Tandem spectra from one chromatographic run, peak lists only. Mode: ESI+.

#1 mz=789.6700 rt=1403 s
184.1045:100 185.0740:20 186.0549:4 770.8218:15 771.8413:11

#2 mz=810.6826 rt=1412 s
124.9995:4 146.9816:11 184.0731:100 185.0770:7 626.5830:7 627.5873:41 628.5924:21 751.5797:14 752.5856:11

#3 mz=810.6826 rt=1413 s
184.0675:13 627.6679:4 630.6996:5 631.7683:13 750.6949:7 751.6922:100 752.6899:46 782.5524:4 792.7843:4 793.7788:49

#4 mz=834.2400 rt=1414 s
149.0448:50 221.0842:65 225.0427:26 239.0947:24 281.0507:53 285.0092:32 299.0614:46 355.0697:100 356.0704:52 357.0677:69

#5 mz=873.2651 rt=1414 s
710.6375:14 749.0953:9 785.7129:12 812.7673:14 813.6405:100 814.6678:60 829.6580:10 843.5562:12 854.7507:37 855.6356:44

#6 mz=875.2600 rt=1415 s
184.1580:42 639.3821:19 692.7407:15 815.8514:100 816.8092:63 836.1298:20 836.9489:16 845.4341:23 856.9478:15 857.8445:18

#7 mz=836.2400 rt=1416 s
146.9817:11 149.0448:9 221.0842:8 281.0504:7 355.0694:11 356.0696:9 357.0678:19 652.5998:100 653.6043:15 776.5928:34

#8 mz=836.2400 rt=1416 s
281.0905:5 355.1010:13 356.1152:14 357.1151:26 358.1312:13 359.1007:7 652.7523:5 776.7495:100 777.8154:53 819.3521:5

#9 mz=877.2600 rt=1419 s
184.1079:68 577.7125:16 603.6116:22 817.7182:100 818.6132:60 847.8126:18 849.8013:20 858.6943:36 859.6344:41 868.0697:18

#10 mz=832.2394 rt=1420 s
149.0448:32 221.0844:43 225.0429:18 281.0509:42 285.0093:22 299.0615:36 341.0177:22 355.0698:100 359.0280:21 415.0364:24

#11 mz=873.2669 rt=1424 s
710.7019:10 796.9285:12 812.8359:23 813.7072:100 814.6984:41 843.1250:17 843.9759:9 854.9631:31 855.7315:33 856.6526:11

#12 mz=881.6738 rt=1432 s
96.0805:4 104.1068:11 166.0627:9 184.0733:67 185.0770:6 186.0776:2 220.0733:8 279.1465:100 280.1496:3 764.5932:2

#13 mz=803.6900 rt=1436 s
184.0410:100 185.0522:14 186.1212:3 784.7989:10 785.8207:10

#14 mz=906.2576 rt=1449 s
149.0448:42 221.0844:65 225.0428:37 281.0508:43 285.0093:26 299.0615:39 341.0177:68 355.0698:100 359.0281:66 429.0884:32

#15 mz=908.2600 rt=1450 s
149.0447:73 221.0842:92 225.0427:60 281.0505:48 299.0612:49 341.0175:73 355.0695:100 356.0702:49 357.0674:55 359.0280:65

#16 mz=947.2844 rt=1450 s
646.7584:29 864.9667:56 886.5525:34 887.7026:47 888.7322:38 910.1241:34 911.0430:37 911.9184:38 928.9023:66 929.9146:100

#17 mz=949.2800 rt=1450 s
808.6661:14 863.8126:97 864.7776:100 866.7101:21 867.9352:20 889.7639:16 899.9157:11 919.2335:18 931.0971:14 931.9826:27

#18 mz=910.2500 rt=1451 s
149.0448:92 221.0840:100 225.0426:58 341.0176:61 343.0150:77 355.0699:78 356.0706:72 357.0672:98 359.0288:57 361.0258:79

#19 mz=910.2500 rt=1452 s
343.0707:21 355.1250:33 356.1514:25 357.1092:51 429.1401:39 430.1744:52 431.1519:100 432.1436:49 433.1947:39 893.2997:17

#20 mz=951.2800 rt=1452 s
548.5801:49 838.9296:27 866.8504:21 867.6661:37 892.6279:100 908.5645:24 911.9387:20 915.7632:20 933.0942:37 933.8300:47

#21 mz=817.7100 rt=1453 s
184.1121:100 184.9859:20 186.0237:5 798.7755:16 799.7474:12

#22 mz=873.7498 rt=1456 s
635.5250:51 689.9340:30 690.6398:42 814.6158:36 815.6937:23 837.7545:27 844.8929:23 855.1946:32 855.8403:100 856.7797:47

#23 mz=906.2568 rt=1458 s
149.0448:26 184.0732:100 221.0843:37 225.0428:22 281.0507:25 299.0614:22 341.0175:41 355.0696:54 359.0281:36 429.0883:17

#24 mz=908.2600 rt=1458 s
149.0447:32 184.0731:66 221.0842:38 225.0433:25 279.1465:100 281.0506:23 341.0173:29 355.0698:40 357.0672:28 359.0279:32

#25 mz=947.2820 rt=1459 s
105.9820:3 184.0731:100 237.1823:3 267.1407:3 459.1682:4 488.3284:4 561.5648:4 581.1110:4 646.4725:4

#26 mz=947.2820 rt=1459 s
708.5612:2 815.7706:100 837.8995:3 886.6949:2 911.8398:2 928.8519:6 929.9161:4

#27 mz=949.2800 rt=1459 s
656.9830:28 816.8318:33 817.7756:100 818.9175:23 837.8776:35 889.5886:21 890.7509:26 891.6193:18 930.9404:38 931.9330:30

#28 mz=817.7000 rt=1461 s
184.0562:100 185.0686:29 186.0490:10 798.8732:2 799.7968:35

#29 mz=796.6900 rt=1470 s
252.2687:14 253.2720:9 264.2684:100 265.2715:73 266.2744:8 282.2789:13 283.2824:9 369.3920:3 617.6422:6 633.6371:3

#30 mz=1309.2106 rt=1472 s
1101.2280:3 1115.2240:4 1187.3057:2 1188.5596:6 1189.2842:22 1276.0216:5 1277.2875:100 1292.2191:5 1293.2985:22

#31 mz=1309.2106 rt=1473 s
1100.0828:6 1114.1711:6 1187.0433:6 1188.0928:33 1274.9843:5 1276.1287:100 1292.0668:31

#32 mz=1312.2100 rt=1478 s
1102.1226:5 1103.1730:7 1117.2954:10 1190.3373:30 1191.1899:64 1252.4735:6 1278.6559:43 1279.2765:100 1294.5959:17 1295.2517:51

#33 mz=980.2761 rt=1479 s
149.0448:82 221.0843:99 225.0428:59 239.0948:35 281.0508:97 299.0614:85 341.0176:88 355.0697:100 359.0280:87 415.0363:51

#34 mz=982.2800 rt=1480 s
149.0448:100 221.0842:98 225.0427:59 239.0944:36 281.0506:84 299.0615:75 341.0174:63 355.0696:73 357.0679:38 359.0279:59

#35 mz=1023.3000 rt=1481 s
289.2361:31 490.4255:23 761.1633:27 893.6860:22 922.9147:51 963.0761:63 963.8884:34 990.9257:28 1005.0443:100 1006.0386:37

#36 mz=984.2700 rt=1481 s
149.0448:100 221.0843:77 225.0425:59 281.0501:59 283.0476:46 299.0613:59 301.0588:46 343.0155:47 357.0679:54 359.0277:46

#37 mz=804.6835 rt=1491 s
184.0349:100 601.5279:3 743.7994:3 744.6669:7 745.5377:10 746.4813:3 768.6464:3 785.8469:4 786.7577:9 787.6686:10

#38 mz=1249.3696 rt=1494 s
979.3990:3 1055.1968:5 1128.3831:3 1129.2877:11 1200.1801:7 1201.3988:100 1216.1393:3 1217.2764:45 1232.2482:3 1233.3131:10

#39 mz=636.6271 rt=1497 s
250.2512:7 264.2681:18 282.2790:43 283.2634:16 300.2896:69 309.2783:16 310.3101:27 381.3730:9 618.6185:14 636.6326:100

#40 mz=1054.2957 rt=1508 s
149.0448:79 221.0844:86 225.0430:57 281.0509:68 285.0095:36 299.0616:72 341.0174:51 355.0697:100 356.0702:47 359.0280:51

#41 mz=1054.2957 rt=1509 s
149.0446:66 221.0842:85 225.0427:48 281.0504:73 285.0094:33 299.0613:71 341.0173:52 355.0695:100 359.0279:47 415.0357:37

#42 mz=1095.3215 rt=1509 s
746.6718:46 863.9222:50 966.1323:100 969.0750:49 972.2827:66 983.7145:50 1038.0477:39 1060.8900:56 1076.9274:46 1078.9785:84

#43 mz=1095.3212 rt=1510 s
682.2739:48 786.7860:48 787.6822:77 823.7065:54 851.6972:57 863.4648:69 992.0993:46 1036.1824:100 1036.8313:52 1057.8572:75

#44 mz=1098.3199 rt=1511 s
520.5162:32 871.0179:36 893.8425:34 944.0108:39 967.8926:50 978.1453:34 1020.0069:34 1038.1475:100 1067.4333:35 1080.3220:63

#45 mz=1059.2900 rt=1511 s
149.0447:100 221.0842:97 225.0427:64 281.0503:59 283.0481:52 299.0612:58 343.0148:48 355.0691:55 356.0701:53 357.0674:75

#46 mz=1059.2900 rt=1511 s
281.0392:31 355.0922:63 356.0672:71 357.0650:100 358.0849:58 430.1050:34 431.0939:54 432.0760:34 505.1281:35 506.1412:37

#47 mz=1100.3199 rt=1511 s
731.6294:60 943.1452:43 1040.2201:100 1041.1550:63 1063.9923:46 1064.9509:87 1065.7064:52 1081.1112:76 1082.5347:96 1083.6042:72

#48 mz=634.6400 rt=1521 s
252.2688:12 253.2721:12 264.2686:88 265.2718:100 266.2812:28 282.2791:21 283.2825:25 284.2862:6 368.3886:12 616.6381:21

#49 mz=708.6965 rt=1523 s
411.4926:9 577.2746:6 632.6659:39 648.3020:14 649.2744:11 650.6438:100 663.5791:45 689.6425:7 690.6337:53 691.5804:28

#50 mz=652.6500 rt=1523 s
133.0859:33 177.1127:10 268.2631:11 283.2626:18 286.2744:29 297.2788:99 309.2813:24 311.2942:100 325.3061:11 634.6523:86

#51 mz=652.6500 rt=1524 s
283.2950:2 297.2963:11 311.3379:12 592.4508:4 593.4129:3 594.4650:2 597.4742:3 616.7142:3 634.7457:100 635.5849:30

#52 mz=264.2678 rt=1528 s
132.1265:100 133.1564:94 205.1289:4 206.1862:4 219.2535:4 222.1931:5 228.1685:5 229.0486:5 246.1594:22 247.1867:17

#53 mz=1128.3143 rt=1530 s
149.0447:86 221.0843:100 225.0427:72 281.0507:74 285.0092:52 299.0614:69 341.0175:69 355.0696:88 356.0703:42 359.0279:65

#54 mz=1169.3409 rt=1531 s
727.8409:29 835.8793:27 987.8777:27 1081.9569:32 1085.1147:33 1107.7675:25 1110.3344:100 1142.3488:29 1151.9572:64 1152.7949:53

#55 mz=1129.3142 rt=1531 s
149.0448:100 221.0840:96 225.0429:68 281.0509:64 285.0092:41 299.0619:60 341.0175:54 355.0693:85 356.0696:52 359.0281:59

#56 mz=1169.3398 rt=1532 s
411.2301:26 673.7543:36 833.8052:27 854.9251:33 939.7960:48 1006.9602:63 1053.1068:35 1064.6785:31 1150.9579:100 1152.0194:50

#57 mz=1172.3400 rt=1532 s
567.5027:100 634.5762:42 728.4105:42 829.6293:55 838.1766:41 893.9296:68 1036.1116:51 1050.0149:75 1085.8893:46 1113.5155:46

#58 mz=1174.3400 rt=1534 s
691.5909:53 761.7278:53 825.4631:50 893.8275:49 920.8915:65 993.4363:58 1054.4247:58 1115.0592:49 1127.6392:53 1156.7821:100

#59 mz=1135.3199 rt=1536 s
356.0421:46 357.1695:100 358.0433:52 359.1689:42 430.1018:48 431.0834:95 432.0969:70 433.0739:65 434.1055:37 1118.3793:36

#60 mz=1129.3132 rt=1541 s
149.0446:78 221.0840:100 225.0431:59 239.0950:40 281.0508:67 285.0088:49 299.0615:60 341.0175:63 355.0701:94 359.0275:72

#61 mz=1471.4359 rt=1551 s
1107.1832:7 1178.2728:7 1387.3213:23 1398.8016:11 1412.0961:10 1413.9900:6 1418.2683:8 1423.4189:100 1454.1526:20 1455.0336:7

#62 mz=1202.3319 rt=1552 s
149.0447:94 221.0840:96 225.0424:80 281.0507:95 285.0087:41 299.0613:100 341.0174:82 355.0695:84 359.0279:74 415.0355:41

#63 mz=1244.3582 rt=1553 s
518.7087:29 787.4169:29 877.4816:43 1013.0720:22 1191.6558:20 1207.6722:55 1208.3124:22 1210.8860:35 1227.1141:100 1228.2032:24

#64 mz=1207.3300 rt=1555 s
355.1356:53 356.0870:63 357.1132:70 429.1160:50 430.0787:60 431.0958:100 432.0564:71 505.1367:47 506.2274:53 1190.3180:50

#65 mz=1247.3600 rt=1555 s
631.7849:62 755.5720:60 801.2588:48 880.7452:53 899.1642:60 911.8442:41 1041.1772:46 1152.0507:43 1228.4144:91 1229.4043:100

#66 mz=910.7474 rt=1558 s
597.6821:5 599.6071:71 601.5910:60 611.5387:3 613.5742:5 615.6813:2 623.5988:3 875.8016:11 891.9056:2 893.7869:100

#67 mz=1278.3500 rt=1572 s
281.0911:43 355.1158:100 356.1456:53 357.1052:32 429.1008:97 430.0856:53 431.2204:42 503.1356:64 504.1763:31 505.1638:34

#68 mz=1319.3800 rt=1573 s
1014.3668:39 1093.5513:28 1120.1760:44 1171.6835:31 1202.3025:27 1265.8008:34 1267.3379:54 1268.2251:45 1270.2184:31 1301.2812:100

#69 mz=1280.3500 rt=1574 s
280.9982:49 355.0479:100 356.1139:67 357.0533:85 429.0961:67 430.1940:66 431.1255:51 503.0740:41 505.0963:45 1263.3518:32

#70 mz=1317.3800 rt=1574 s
798.7374:46 927.0018:34 970.2098:33 1048.7179:43 1149.0597:33 1243.0682:52 1257.4960:85 1298.8497:74 1299.5039:52 1300.1931:100

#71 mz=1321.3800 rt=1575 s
485.9787:27 939.0220:36 959.7741:30 1261.2562:62 1262.2682:35 1266.8718:38 1277.4008:36 1278.1243:33 1302.6312:30 1303.3091:100

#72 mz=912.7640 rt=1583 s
599.6319:5 601.6283:100 613.5710:4 615.5966:3 877.8523:4 895.3013:10 895.9188:61

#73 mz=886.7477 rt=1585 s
573.5839:3 575.5604:100 576.1719:3 577.5732:9 603.6754:3 613.5535:5 851.8593:7 868.0561:5 869.2469:16 869.8809:67

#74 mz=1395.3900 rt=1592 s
951.5859:58 952.8254:56 1051.0175:64 1097.3253:58 1187.6960:81 1332.8013:67 1335.2494:56 1351.2792:89 1357.8862:55 1377.2671:100

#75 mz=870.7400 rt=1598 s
548.5924:20 549.5931:15 573.5907:10 575.6300:14 576.6232:18 577.6248:16 596.5912:11 597.6186:14 853.0992:22 853.9219:100

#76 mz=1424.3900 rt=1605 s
149.0448:63 221.0842:100 225.0430:77 239.0947:40 281.0504:86 299.0617:89 341.0179:73 355.0698:99 359.0285:56 415.0366:41

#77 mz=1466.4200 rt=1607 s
661.3676:46 1185.8091:45 1334.1240:52 1404.5316:65 1408.5599:82 1409.6053:33 1420.6007:39 1422.0669:24 1448.1371:54 1450.3470:100

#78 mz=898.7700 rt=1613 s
597.5364:2 598.6636:6 599.6340:20 600.5679:46 601.5133:20 602.5203:4 862.8051:4 863.8048:3 880.9319:100 881.7972:63

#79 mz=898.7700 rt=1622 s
597.6157:7 598.6074:19 599.6132:21 600.6431:17 601.6610:20 602.6385:22 603.6332:16 863.9144:7 880.9126:44 881.9033:100

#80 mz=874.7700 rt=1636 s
573.7905:41 574.7535:88 575.6580:63 576.5699:79 577.5272:29 601.7571:37 602.6553:97 603.5629:39 856.9310:100 857.7822:67

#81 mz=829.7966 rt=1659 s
523.6472:41 524.5589:16 570.7328:100 571.4789:40 812.8781:6 813.8806:3

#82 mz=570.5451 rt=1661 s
121.1436:4 123.1210:4 135.1462:8 149.1582:7 207.2482:4 225.2455:54 272.3129:100 299.2976:21 328.3685:21 496.5970:13

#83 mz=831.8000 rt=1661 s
523.5350:13 524.5073:38 525.5092:35 570.6141:24 571.6057:88 572.5763:100 575.5603:5 603.5326:3 813.8061:3 814.8503:13

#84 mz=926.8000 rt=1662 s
603.7083:47 604.6702:100 605.6511:43 624.6729:13 625.6566:15 626.6553:24 627.6624:16 628.6930:11 908.9730:85 909.9682:78

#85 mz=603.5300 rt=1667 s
263.3210:28 264.3094:23 265.2915:100 266.2888:29 319.3304:44 320.3204:51 321.3192:27 339.3545:30 528.5626:33 546.5920:36

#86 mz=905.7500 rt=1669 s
601.6593:7 602.6425:3 603.6668:11 604.6447:10 605.6530:9 606.7092:5 621.6075:6 623.6378:100 625.6302:57 887.9724:13

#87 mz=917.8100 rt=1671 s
577.6616:26 613.7732:90 635.7369:40 647.5563:69 661.6776:30 857.8185:34 859.6520:28 899.0382:21 899.9106:100 900.9498:51

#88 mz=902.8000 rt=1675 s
600.5756:13 601.5974:28 602.5840:47 603.5737:47 604.5586:31 605.5838:28 629.5485:8 867.8205:9 884.8243:29 885.8295:100

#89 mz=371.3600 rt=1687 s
148.1492:47 162.1400:49 234.2299:53 244.2360:100 245.2203:58 258.2501:57 259.2304:51 260.2563:57 274.3188:51 288.2795:47

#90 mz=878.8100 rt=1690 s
578.0830:95 578.7342:100 579.4631:58 580.3453:2 603.7706:30 604.6677:84 605.5644:35 860.9648:19 861.9097:15

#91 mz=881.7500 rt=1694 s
577.6368:8 579.6446:8 580.6514:11 581.6473:7 599.6223:100 603.6421:6 605.6592:4 606.7401:6 607.6752:5 625.6399:69

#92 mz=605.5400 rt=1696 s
265.3268:100 266.3353:76 267.3098:11 320.3612:6 321.3820:19 322.3830:18 339.4104:18 340.3776:22 341.3802:8 530.6196:26

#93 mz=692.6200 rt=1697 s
369.4395:58 370.3782:100 371.4307:51 488.2519:4 562.6428:4 573.3746:5 604.2527:4 632.6934:6 674.7289:55 675.6191:39

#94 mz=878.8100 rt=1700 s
576.6524:9 577.6823:39 578.6693:100 579.6271:95 580.6155:11 581.6428:9 603.6714:16 604.6773:60 605.6479:67 861.9612:25

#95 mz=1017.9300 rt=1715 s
243.2447:3 287.2899:2 369.3777:100 493.4948:8 565.5743:7 647.6851:27 649.6974:58 661.6978:3 729.7236:5 737.7778:3

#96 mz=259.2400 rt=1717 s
95.1286:19 133.1306:46 147.1160:78 149.1625:30 161.1503:35 163.1826:23 175.1714:40 177.1944:24 189.1825:46 203.2503:100

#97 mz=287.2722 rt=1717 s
135.1223:53 161.1197:46 175.1902:100 189.1862:47 191.1975:39 203.2215:60 205.2067:35 217.1912:42 231.1980:61 287.2686:52

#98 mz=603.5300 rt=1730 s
135.1187:10 149.1631:7 163.1957:4 247.3010:21 265.2882:100 319.3127:6 321.3461:21 339.3397:28 529.6009:18 547.6014:4

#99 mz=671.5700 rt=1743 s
303.2507:100 369.4041:4 541.4841:3 611.4447:3 613.4619:2 653.6555:4

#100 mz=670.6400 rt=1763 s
303.2062:72 369.4222:30 370.4400:42 371.3767:39 397.3118:17 611.4238:51 613.2798:17 635.4078:19 652.6340:100 653.4918:54

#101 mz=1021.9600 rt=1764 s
369.3704:84 370.3804:100 371.3582:32 651.7075:37 652.8248:60 653.6913:50 664.7742:36 733.8610:38 738.8383:46 739.8896:55

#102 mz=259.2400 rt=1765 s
95.0740:18 133.0796:44 135.0987:18 147.1210:76 149.1656:30 161.1237:33 175.1512:39 177.1992:27 189.1398:54 203.1809:100

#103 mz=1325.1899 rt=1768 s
277.9204:6 673.7476:16 674.7404:13 1051.0605:7 1267.2247:9 1268.2283:12 1279.6233:8 1293.5387:11 1296.5272:8 1325.1808:100

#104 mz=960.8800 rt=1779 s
439.2355:60 602.5215:39 603.5264:32 660.6023:31 661.6061:35 662.6136:41 663.6166:40 691.5176:100 925.7859:44 943.8014:35

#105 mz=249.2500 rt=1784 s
118.1316:27 132.1194:100 231.2035:10

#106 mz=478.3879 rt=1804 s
391.2399:11 418.3033:25 419.2882:18 420.2956:15 421.1791:11 443.3284:13 459.4915:15 460.4044:51 461.3002:67 478.3811:100

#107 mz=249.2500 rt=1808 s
118.1193:28 132.1007:100 203.2378:2 231.1410:11

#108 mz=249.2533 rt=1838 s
118.0901:30 132.1181:100 189.1046:2 221.2268:2 231.1153:11

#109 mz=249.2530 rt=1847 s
118.1259:30 132.1081:100 191.1229:2 231.1157:10

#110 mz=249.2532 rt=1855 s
118.1332:29 132.1356:100 189.2398:2 203.1643:2 231.1767:10

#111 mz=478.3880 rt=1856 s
393.1234:14 418.2942:28 419.2393:22 420.1966:12 421.2343:18 433.4537:10 443.2104:16 460.3545:61 461.2516:73 478.3840:100

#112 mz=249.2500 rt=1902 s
118.1375:29 132.1345:100 189.1511:2 231.1584:10

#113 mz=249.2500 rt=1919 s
118.1223:26 132.1362:100 189.0739:2 231.1817:10

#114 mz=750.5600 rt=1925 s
99.0434:28 148.8470:29 283.2631:55 295.8060:29 302.8084:28 323.0449:36 533.0192:29 570.5442:31 689.5306:45 732.7585:100

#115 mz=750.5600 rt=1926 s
665.3781:29 676.6842:25 689.8864:31 690.6360:72 692.6957:31 706.3594:23 715.6115:17 732.0137:27 732.7559:100 733.7308:30

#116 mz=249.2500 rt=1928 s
118.1246:28 132.1048:100 189.2010:3 231.1472:11

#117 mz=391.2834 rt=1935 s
113.1071:25 148.9811:87 150.0571:50 167.0362:17 279.1889:48 280.1181:78 332.1354:18 374.2614:47 375.2001:30 391.2885:100

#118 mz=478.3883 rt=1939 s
393.1666:16 418.3103:17 419.2504:22 420.2172:15 421.2764:15 443.3703:16 459.4317:17 460.3807:59 461.3570:63 478.3842:100

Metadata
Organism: Homo sapiens
Instrument: LTQ Velos ETD
Study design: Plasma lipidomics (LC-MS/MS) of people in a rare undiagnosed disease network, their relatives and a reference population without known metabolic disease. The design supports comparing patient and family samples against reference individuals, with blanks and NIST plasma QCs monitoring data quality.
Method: LC-MS/MS lipidomics positive mode
Clinical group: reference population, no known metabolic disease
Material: blood plasma
Title: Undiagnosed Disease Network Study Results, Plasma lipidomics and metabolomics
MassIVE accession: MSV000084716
